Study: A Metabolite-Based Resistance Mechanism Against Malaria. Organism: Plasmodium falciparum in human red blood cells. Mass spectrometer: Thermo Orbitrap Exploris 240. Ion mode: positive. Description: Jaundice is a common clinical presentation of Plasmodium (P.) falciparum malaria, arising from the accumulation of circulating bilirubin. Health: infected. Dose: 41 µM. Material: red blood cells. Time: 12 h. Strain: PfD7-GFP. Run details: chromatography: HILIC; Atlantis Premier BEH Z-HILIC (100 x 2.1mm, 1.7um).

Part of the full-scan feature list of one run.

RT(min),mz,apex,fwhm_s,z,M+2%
9.60,748.275,2.4e5,5,-,-
9.60,502.185,2.1e5,6,-,-
9.60,537.116,2.0e5,6,-,-
9.60,298.162,1.7e5,4,-,-
9.60,123.055,1.5e5,46,-,-
9.60,552.097,1.1e5,4,-,-
9.62,745.772,5.5e5,5,2,-
9.62,410.165,5.0e5,11,-,-
9.62,185.983,5.0e5,64,-,-
9.62,312.195,4.8e5,16,-,-
9.62,864.320,4.3e5,6,1,-
9.62,81.921,3.8e5,7,-,-
9.62,286.159,3.1e5,18,-,-
9.62,295.025,2.6e5,6,-,-
9.63,79.478,4.9e5,3,-,-
9.63,760.360,3.7e5,15,-,-
9.63,521.241,2.8e5,15,-,-
9.63,239.075,1.9e5,4,-,-
9.63,856.834,1.8e5,6,-,-
9.63,190.979,1.3e5,6,-,-
9.65,854.829,3.2e5,11,-,-
9.65,541.114,2.4e5,6,-,-
9.65,76.039,2.1e5,37,-,-
9.65,502.204,1.4e5,5,-,-
9.66,265.102,5.4e5,16,-,-
9.66,480.212,5.0e5,9,-,-
9.66,152.037,3.6e5,11,-,-
9.66,539.117,3.0e5,15,-,-
9.70,503.200,4.7e5,14,-,-
9.70,119.302,4.2e5,6,-,-
9.70,241.093,3.5e5,6,-,-
9.70,239.675,2.1e5,11,-,-
9.73,242.098,4.3e5,10,-,-
9.73,481.195,4.0e5,11,-,-
9.73,237.090,2.7e5,5,-,-
9.73,60.027,2.4e5,8,-,-
9.73,131.118,2.2e5,69,-,-
9.73,79.021,2.2e5,82,-,-
9.73,79.590,2.1e5,9,-,-
9.73,81.977,2.1e5,9,-,-
9.74,258.109,4.5e5,12,-,-
9.74,99.090,3.4e5,11,-,-
9.76,531.118,4.7e5,13,-,-
9.76,759.339,4.0e5,10,-,-
9.76,239.140,3.9e5,10,-,-
9.76,855.328,2.8e5,9,-,-
9.76,333.044,1.4e5,14,-,-
9.77,88.075,2.6e5,21,-,-
9.79,239.123,4.4e5,3,-,-
9.79,864.821,3.9e5,14,-,-
9.79,247.128,3.6e5,14,-,-
9.80,618.235,5.6e5,4,-,-
9.80,184.985,4.4e5,55,-,-
9.80,745.772,3.3e5,6,-,-
9.80,194.117,2.9e5,4,-,-
9.80,302.114,2.6e5,5,-,-
9.80,64.016,2.3e5,8,-,-
9.80,756.260,1.9e5,4,-,-
9.80,552.097,1.1e5,4,-,-
9.82,118.086,4.8e5,6,-,-
9.82,759.266,4.6e5,4,-,-
9.82,521.168,3.8e5,5,-,-
9.82,537.142,2.0e5,5,-,-
9.82,298.154,1.9e5,4,-,-
9.82,278.060,1.2e5,3,-,-
9.82,261.130,1.1e5,5,-,-
9.84,113.107,4.6e5,6,-,-
9.84,299.043,3.3e5,5,-,-
9.84,76.039,3.1e5,5,-,-
9.84,100.112,1.5e5,5,-,-
9.84,217.104,1.0e5,57,-,-
9.84,280.187,1.0e5,5,-,-
9.84,494.811,8.2e4,69,-,-
9.84,70.065,7.4e4,113,-,-
9.84,617.179,6.4e4,37,-,-
9.84,543.149,6.2e4,4,-,-
9.85,72.081,2.6e5,24,-,-
9.85,406.131,2.1e5,7,1,-
9.85,422.105,1.0e5,6,-,-
9.85,424.362,6.4e4,12,-,-
9.87,130.159,3.6e5,7,-,-
9.87,74.098,1.2e5,5,-,-
9.87,384.149,6.4e4,7,-,-
9.87,482.404,6.2e4,208,-,-
9.88,115.123,4.1e5,7,-,-
9.88,114.066,3.9e5,12,-,-
9.90,118.086,5.1e5,16,-,-
9.90,76.039,3.7e5,7,-,-
9.90,139.123,2.8e5,148,-,-
9.90,195.122,2.6e5,12,-,-
9.90,368.219,1.1e5,7,1,-
9.90,185.164,5.9e4,232,-,-
9.91,247.108,5.6e5,14,1,4
9.91,194.117,4.4e5,8,-,-
9.91,129.102,2.2e5,47,-,-
9.91,256.175,1.3e5,410,-,-
9.91,312.191,8.1e4,6,-,-
9.93,203.223,2.6e5,34,1,-
9.93,154.134,2.5e5,11,1,-
9.93,125.071,6.9e4,329,-,-
